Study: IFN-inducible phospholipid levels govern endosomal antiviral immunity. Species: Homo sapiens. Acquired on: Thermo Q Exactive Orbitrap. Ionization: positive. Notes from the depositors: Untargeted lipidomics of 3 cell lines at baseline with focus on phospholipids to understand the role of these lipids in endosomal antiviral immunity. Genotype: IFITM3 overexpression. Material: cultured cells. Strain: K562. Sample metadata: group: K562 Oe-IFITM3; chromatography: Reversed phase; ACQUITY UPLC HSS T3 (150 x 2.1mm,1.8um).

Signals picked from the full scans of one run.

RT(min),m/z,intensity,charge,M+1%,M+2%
0.14,126.092,5.7e3,-,-,-
0.35,141.144,7.7e3,-,-,-
0.35,155.161,6.1e3,-,-,-
0.40,126.092,7.1e3,-,-,-
0.41,297.279,6.3e3,-,-,-
0.43,204.923,6.1e3,-,-,-
0.43,155.161,6.0e3,-,-,-
0.48,155.148,6.0e3,-,-,-
0.54,155.160,7.4e3,-,-,-
0.57,132.134,7.9e3,-,-,-
0.58,155.148,6.6e3,-,-,-
0.61,200.201,5.8e3,-,-,-
0.63,578.904,9.4e3,-,-,-
0.66,279.148,6.0e3,-,-,-
0.69,155.161,7.2e3,-,-,-
0.69,152.144,5.7e3,-,-,-
0.76,132.134,7.8e3,-,-,-
0.77,159.019,2.2e4,-,-,-
0.77,177.981,6.1e3,-,-,-
0.79,598.069,7.4e3,-,-,-
0.80,674.073,3.4e4,1,28,61
0.80,305.098,9.9e3,-,-,-
0.80,327.080,7.7e3,-,-,-
0.80,757.089,6.9e3,-,-,-
0.80,693.057,6.0e3,-,-,-
0.82,669.079,6.4e4,1,31,52
0.82,630.071,5.6e4,1,22,-
0.82,584.089,5.2e4,1,18,-
0.82,340.081,4.1e4,-,-,-
0.82,652.053,2.9e4,-,-,-
0.82,589.045,2.6e4,-,-,-
0.82,338.065,2.5e4,-,-,-
0.82,422.036,2.4e4,-,-,-
0.82,625.116,1.6e4,-,-,-
0.82,611.027,1.3e4,-,-,-
0.82,356.075,9.2e3,-,-,-
0.82,567.063,7.7e3,-,-,-
0.83,164.921,2.2e4,-,-,-
0.83,142.939,1.2e4,-,-,-
0.83,362.063,8.7e3,-,-,-
0.83,155.996,6.2e3,-,-,-
0.86,686.098,3.2e4,-,-,-
0.88,635.141,4.7e4,-,-,-
0.88,448.035,4.5e4,-,-,-
0.88,452.844,4.4e4,-,-,-
0.88,355.068,4.3e4,-,-,-
0.88,344.079,3.4e4,-,-,-
0.88,238.952,3.2e4,-,-,-
0.88,354.866,2.2e4,-,-,-
0.88,319.072,1.9e4,-,-,-
0.88,324.059,1.8e4,-,-,-
0.89,238.015,8.9e4,-,-,-
0.89,131.024,8.5e4,-,-,-
0.89,300.088,8.5e4,-,-,-
0.89,378.940,8.2e4,-,-,-
0.89,460.824,7.6e4,-,-,-
0.89,236.957,7.6e4,-,-,-
0.89,204.087,7.2e4,-,-,-
0.89,144.982,7.2e4,-,-,-
0.89,314.181,6.1e4,-,-,-
0.89,322.077,5.9e4,1,28,-
0.89,414.863,5.6e4,-,-,-
0.89,195.123,5.5e4,-,-,-
0.89,449.832,5.0e4,-,-,-
0.89,427.095,4.8e4,-,-,-
0.89,402.213,4.8e4,-,-,-
0.89,364.116,4.6e4,-,-,-
0.89,402.232,4.4e4,-,-,-
0.89,448.834,4.3e4,-,-,-
0.89,316.961,4.2e4,-,-,-
0.89,186.076,4.1e4,-,-,-
0.89,528.838,3.9e4,-,-,-
0.89,358.875,3.9e4,-,-,-
0.89,218.943,3.8e4,-,-,-
0.89,484.117,3.1e4,-,-,-
0.89,414.897,3.0e4,-,-,-
0.89,222.038,3.0e4,-,-,-
0.89,322.069,2.9e4,-,-,-
0.89,588.868,2.8e4,-,-,-
0.89,436.866,2.8e4,-,-,-
0.89,393.879,2.8e4,-,-,-
0.89,335.073,2.7e4,-,-,-
0.89,484.976,2.6e4,-,-,-
0.89,366.133,2.5e4,-,-,-
0.89,293.945,2.1e4,-,-,-
0.89,298.073,1.9e4,-,-,-
0.89,413.866,1.8e4,-,-,-
0.89,344.060,1.7e4,-,-,-
0.89,997.800,1.5e4,-,-,-
0.91,358.206,7.9e4,-,-,-
0.91,508.003,7.5e4,-,-,-
0.91,293.907,7.3e4,-,-,-
0.91,294.905,7.2e4,-,-,-
0.91,294.938,7.2e4,-,-,-
0.91,392.942,7.0e4,-,-,-
0.91,253.128,6.8e4,-,-,-
0.91,136.062,6.1e4,-,-,-
0.91,332.884,5.8e4,-,-,-
0.91,334.933,5.4e4,-,-,-
0.91,335.992,5.0e4,-,-,-
0.91,308.091,4.7e4,-,-,-
0.91,287.941,4.5e4,-,-,-
0.91,307.150,4.1e4,-,-,-
0.91,279.041,3.6e4,-,-,-
0.91,353.116,3.5e4,-,-,-
0.91,146.980,3.2e4,-,-,-
0.91,354.961,3.2e4,-,-,-
0.91,336.928,2.5e4,-,-,-
0.91,205.082,2.4e4,-,-,-
0.91,310.113,2.3e4,-,-,-
0.91,256.928,2.0e4,-,-,-
0.91,351.855,2.0e4,-,-,-
0.91,293.098,1.9e4,-,-,-
0.91,130.086,1.7e4,-,-,-
0.92,392.915,8.5e4,-,-,-
0.92,206.102,8.2e4,-,-,-
0.92,189.087,8.1e4,-,-,-
0.92,391.884,7.2e4,-,-,-
0.92,275.934,6.6e4,-,-,-
0.92,507.918,5.9e4,-,-,-
0.92,357.934,5.5e4,-,-,-
0.92,311.964,5.1e4,-,-,-
0.92,165.076,4.9e4,-,-,-
0.92,270.155,4.8e4,-,-,-
0.92,605.894,3.3e4,-,-,-
0.92,176.055,3.2e4,-,-,-
0.92,172.060,3.1e4,-,-,-
0.92,151.096,3.0e4,-,-,-
0.92,242.175,2.9e4,-,-,-
0.92,141.031,2.9e4,-,-,-
0.92,332.561,2.6e4,-,-,-
0.92,256.093,2.5e4,-,-,-
0.92,249.108,2.3e4,-,-,-
0.92,163.096,2.2e4,-,-,-
0.92,225.941,2.0e4,-,-,-
0.92,289.937,1.9e4,-,-,-
0.92,152.071,1.8e4,-,-,-
0.92,226.128,1.8e4,-,-,-
0.94,284.222,5.5e4,-,-,-
0.94,409.941,4.2e4,-,-,-
0.94,178.071,4.0e4,-,-,-
0.94,213.987,3.8e4,-,-,-
0.94,157.133,3.3e4,-,-,-
0.94,177.958,2.8e4,-,-,-
0.94,138.055,2.5e4,-,-,-
0.94,198.011,1.8e4,-,-,-
0.94,223.169,1.8e4,-,-,-
0.94,158.081,1.7e4,-,-,-
1.09,590.993,9.2e4,-,-,-
1.09,362.957,8.8e4,-,-,-
1.11,526.946,9.6e4,-,-,-
1.11,636.944,9.4e4,-,-,-
1.11,228.037,9.1e4,-,-,-
1.11,196.878,8.4e4,-,-,-
1.12,410.855,7.7e4,-,-,-
1.12,328.853,7.2e4,-,-,-
1.12,406.968,6.3e4,-,-,-
1.12,546.976,5.5e4,-,-,-
1.14,332.952,8.7e4,-,-,-
1.14,212.972,8.5e4,-,-,-
1.14,577.023,8.4e4,-,-,-
1.14,390.910,8.2e4,-,-,-
1.14,280.954,6.1e4,-,-,-
1.14,244.897,7.7e4,-,-,-
1.14,426.830,6.9e4,-,-,-
1.14,126.089,5.6e4,-,-,-
1.14,265.112,4.8e4,-,-,-
1.14,132.102,3.5e4,-,-,-
1.14,376.978,3.3e4,-,-,-
1.14,189.052,3.1e4,-,-,-
1.14,241.036,3.1e4,-,-,-
1.17,233.079,8.5e4,-,-,-
1.17,156.079,7.8e4,-,-,-
1.17,153.064,7.4e4,-,-,-
1.17,275.110,5.7e4,-,-,-
1.17,245.100,2.2e4,-,-,-
1.17,476.307,9.3e4,-,-,-
1.17,202.180,8.3e4,-,-,-
1.17,166.086,7.4e4,-,-,-
1.17,319.137,7.1e4,-,-,-
1.17,239.149,6.4e4,-,-,-
1.17,283.175,6.3e4,-,-,-
1.17,300.202,5.0e4,-,-,-
1.17,327.202,4.5e4,-,-,-
1.17,195.123,4.1e4,-,-,-
1.17,225.110,3.3e4,-,-,-
1.17,150.128,2.6e4,-,-,-
1.17,167.079,2.0e4,-,-,-
1.17,199.949,1.1e4,-,-,-
1.17,158.040,1.0e4,-,-,-
1.20,168.136,2.4e4,-,-,-
1.20,309.132,1.8e4,-,-,-
1.20,153.102,1.2e4,-,-,-
1.20,222.108,1.1e4,-,-,-
1.20,289.162,7.6e4,-,-,-
1.20,267.168,2.4e4,-,-,-
1.20,212.165,1.5e4,-,-,-
1.20,195.147,1.4e4,-,-,-
1.20,230.175,9.4e3,-,-,-
1.20,330.969,8.0e3,-,-,-
1.23,266.152,1.8e4,-,-,-
1.23,252.157,1.5e4,-,-,-
1.23,456.883,1.0e4,-,-,-
1.23,186.185,7.5e3,-,-,-
1.23,272.186,3.4e4,-,-,-
1.23,425.136,1.3e4,-,-,-
1.23,135.102,1.1e4,-,-,-
1.23,164.128,9.2e3,-,-,-
1.23,341.890,7.1e3,-,-,-
1.26,245.136,5.3e4,-,-,-
1.26,366.827,8.4e3,-,-,-
1.26,141.144,7.1e3,-,-,-
1.26,240.181,4.6e4,-,-,-
1.26,506.771,1.2e4,-,-,-
1.26,374.880,1.2e4,-,-,-
1.26,155.161,6.9e3,-,-,-
1.26,272.018,6.6e3,-,-,-
1.29,215.126,4.9e4,-,-,-
1.29,139.073,3.3e4,-,-,-
1.29,259.152,1.3e4,-,-,-
1.29,169.086,1.2e4,-,-,-
1.29,368.845,9.2e3,-,-,-
1.29,303.178,7.3e3,-,-,-
1.29,286.860,7.1e3,-,-,-
1.29,510.813,6.6e3,-,-,-
1.29,266.897,2.2e4,-,-,-
1.29,284.863,1.7e4,-,-,-
1.29,484.789,1.6e4,-,-,-
1.29,386.812,1.5e4,-,-,-
1.29,568.771,1.4e4,-,-,-
1.29,412.835,1.3e4,-,-,-
1.29,470.794,1.3e4,-,-,-
1.29,380.804,1.0e4,-,-,-
1.29,390.853,9.8e3,-,-,-
1.29,532.795,9.4e3,-,-,-
1.29,464.786,8.6e3,-,-,-
1.29,292.876,7.9e3,-,-,-
1.29,238.863,7.6e3,-,-,-
1.29,488.831,6.4e3,-,-,-
1.32,524.808,2.8e4,-,-,-
1.32,420.823,2.3e4,-,-,-
1.32,666.748,8.1e3,-,-,-
1.32,282.871,7.6e3,-,-,-
1.32,562.763,7.0e3,-,-,-
1.32,300.837,6.9e3,-,-,-
1.32,214.180,6.1e3,-,-,-
1.32,594.794,6.0e3,-,-,-
1.33,242.879,1.7e4,-,-,-
1.33,546.790,1.7e4,-,-,-
1.33,462.807,1.6e4,-,-,-
1.33,350.835,1.2e4,-,-,-
1.33,496.818,9.7e3,-,-,-
1.33,616.771,9.3e3,-,-,-
1.33,568.380,9.2e3,-,-,-
1.33,344.899,8.9e3,-,-,-
1.35,260.870,7.5e3,-,-,-
1.36,198.185,5.7e4,-,-,-
1.36,585.375,5.1e4,-,-,-
1.36,180.175,4.0e4,-,-,-
1.36,302.244,4.0e4,-,-,-
1.36,282.147,2.7e4,-,-,-
1.36,211.097,1.9e4,-,-,-
1.36,286.238,1.8e4,-,-,-
1.36,183.102,1.5e4,-,-,-
1.36,165.091,1.4e4,-,-,-
1.36,163.148,1.1e4,-,-,-
1.36,171.102,9.7e3,-,-,-
1.36,540.781,9.1e3,-,-,-
1.36,153.091,8.7e3,-,-,-
1.36,154.098,7.9e3,-,-,-
1.36,225.185,7.1e3,-,-,-
1.36,227.164,6.9e3,-,-,-
1.38,138.092,3.9e4,-,-,-
1.38,234.918,1.3e4,-,-,-
1.38,442.805,1.2e4,-,-,-
1.38,332.869,8.6e3,-,-,-
1.38,274.910,8.3e3,-,-,-
1.38,201.139,8.3e3,-,-,-
1.38,136.076,6.0e3,-,-,-
1.39,211.133,1.9e4,-,-,-
1.39,244.096,1.9e4,-,-,-
1.39,518.800,1.6e4,-,-,-
1.39,193.132,1.5e4,-,-,-
1.39,344.827,1.1e4,-,-,-
1.41,185.118,7.0e3,-,-,-
1.41,168.946,6.7e3,-,-,-
1.41,187.144,6.2e3,-,-,-
1.42,273.167,5.8e4,-,-,-
1.42,251.186,1.5e4,-,-,-
1.42,644.766,1.2e4,-,-,-
1.42,199.133,6.3e3,-,-,-
1.42,384.334,6.2e3,-,-,-
1.42,229.144,6.1e3,-,-,-
1.44,398.841,3.8e4,-,-,-
1.44,742.743,9.4e3,-,-,-
1.44,660.738,7.6e3,-,-,-
1.45,255.159,4.6e4,-,-,-
1.45,272.186,2.2e4,-,-,-
1.45,195.138,1.4e4,-,-,-
1.45,358.822,1.1e4,-,-,-
1.45,163.123,1.0e4,-,-,-
1.45,369.867,9.4e3,-,-,-
1.45,347.885,8.3e3,-,-,-
1.45,758.715,6.6e3,-,-,-
1.45,132.084,6.4e3,-,-,-
1.45,213.185,5.8e3,-,-,-
1.47,502.826,5.0e4,-,-,-
1.47,622.784,2.1e4,-,-,-
1.47,480.845,1.2e4,-,-,-
1.47,280.909,7.1e3,-,-,-
1.48,360.884,1.3e4,-,-,-
1.48,452.322,1.2e4,-,-,-
1.48,155.161,9.3e3,-,-,-
1.48,141.144,8.0e3,-,-,-
1.48,604.408,7.8e3,-,-,-
1.48,648.434,7.7e3,-,-,-
1.48,357.864,7.4e3,-,-,-
1.48,167.118,7.4e3,-,-,-
1.48,178.159,6.4e3,-,-,-
1.48,253.180,5.9e3,-,-,-
1.50,600.803,1.5e4,-,-,-
1.50,213.148,1.2e4,-,-,-
1.50,230.140,1.2e4,-,-,-
1.50,141.091,9.7e3,-,-,-
1.50,150.092,6.8e3,-,-,-
1.50,241.180,6.2e3,-,-,-
1.51,194.118,3.7e4,-,-,-
1.51,638.758,1.2e4,-,-,-
1.51,582.395,9.6e3,-,-,-
1.51,306.942,6.7e3,-,-,-
1.51,168.102,5.8e3,-,-,-
1.53,155.149,7.3e3,-,-,-
1.53,132.134,7.1e3,-,-,-
1.53,203.007,6.6e3,-,-,-
1.54,241.049,1.2e4,-,-,-
1.54,378.848,7.1e3,-,-,-
1.57,355.801,7.7e3,-,-,-
1.57,366.880,7.1e3,-,-,-
1.57,177.981,6.8e3,-,-,-
1.57,239.164,5.9e3,-,-,-
1.59,233.079,3.5e4,-,-,-
1.59,331.209,2.9e4,-,-,-
1.59,309.227,1.7e4,-,-,-
1.59,151.112,6.3e3,-,-,-
1.59,295.227,5.9e3,-,-,-
1.60,149.060,1.9e4,-,-,-
1.60,360.875,1.1e4,-,-,-
1.60,379.846,9.4e3,-,-,-
1.60,537.762,6.9e3,-,-,-
1.60,480.830,5.7e3,-,-,-
1.62,496.807,1.2e4,-,-,-
1.62,382.855,9.0e3,-,-,-
1.63,401.828,7.4e3,-,-,-
1.63,206.078,7.2e3,-,-,-
1.63,218.191,7.2e3,-,-,-
1.63,439.784,6.9e3,-,-,-
1.63,794.524,6.7e3,-,-,-
1.63,338.893,6.4e3,-,-,-
1.65,127.016,3.1e4,-,-,-
1.65,162.055,1.0e4,-,-,-
1.66,185.082,1.8e4,-,-,-
1.66,140.011,1.8e4,-,-,-
1.66,515.779,1.0e4,-,-,-
1.66,540.772,7.3e3,-,-,-
1.66,395.894,7.3e3,-,-,-
1.66,179.064,6.5e3,-,-,-
1.68,155.161,9.0e3,-,-,-
1.68,141.144,8.8e3,-,-,-
1.68,750.500,7.4e3,-,-,-
1.68,223.154,6.0e3,-,-,-
1.69,436.847,1.0e4,-,-,-
1.69,222.038,7.2e3,-,-,-
1.69,514.781,6.1e3,-,-,-
1.69,126.091,5.8e3,-,-,-
1.71,163.133,1.8e4,-,-,-
1.71,132.133,1.0e4,-,-,-
1.71,127.087,8.8e3,-,-,-
1.71,404.836,5.8e3,-,-,-
1.72,230.175,7.5e3,-,-,-
1.75,209.117,1.5e4,-,-,-
1.75,259.961,1.1e4,-,-,-
1.75,337.871,9.8e3,-,-,-
1.75,417.802,7.7e3,-,-,-
1.75,177.958,6.3e3,-,-,-
1.77,395.820,8.1e3,-,-,-
1.77,706.473,7.3e3,-,-,-
1.78,376.849,1.7e4,-,-,-
1.78,414.865,1.2e4,-,-,-
1.78,155.161,8.9e3,-,-,-
1.78,662.778,6.9e3,-,-,-
1.78,200.042,5.8e3,-,-,-
1.80,218.984,2.7e4,-,-,-
1.80,244.096,1.2e4,-,-,-
1.80,452.844,7.0e3,-,-,-
1.81,384.296,1.5e4,-,-,-
1.81,367.269,1.1e4,-,-,-
1.81,241.204,8.5e3,-,-,-
1.81,199.133,6.3e3,-,-,-
1.83,169.086,5.7e3,-,-,-
1.84,316.887,1.2e4,-,-,-
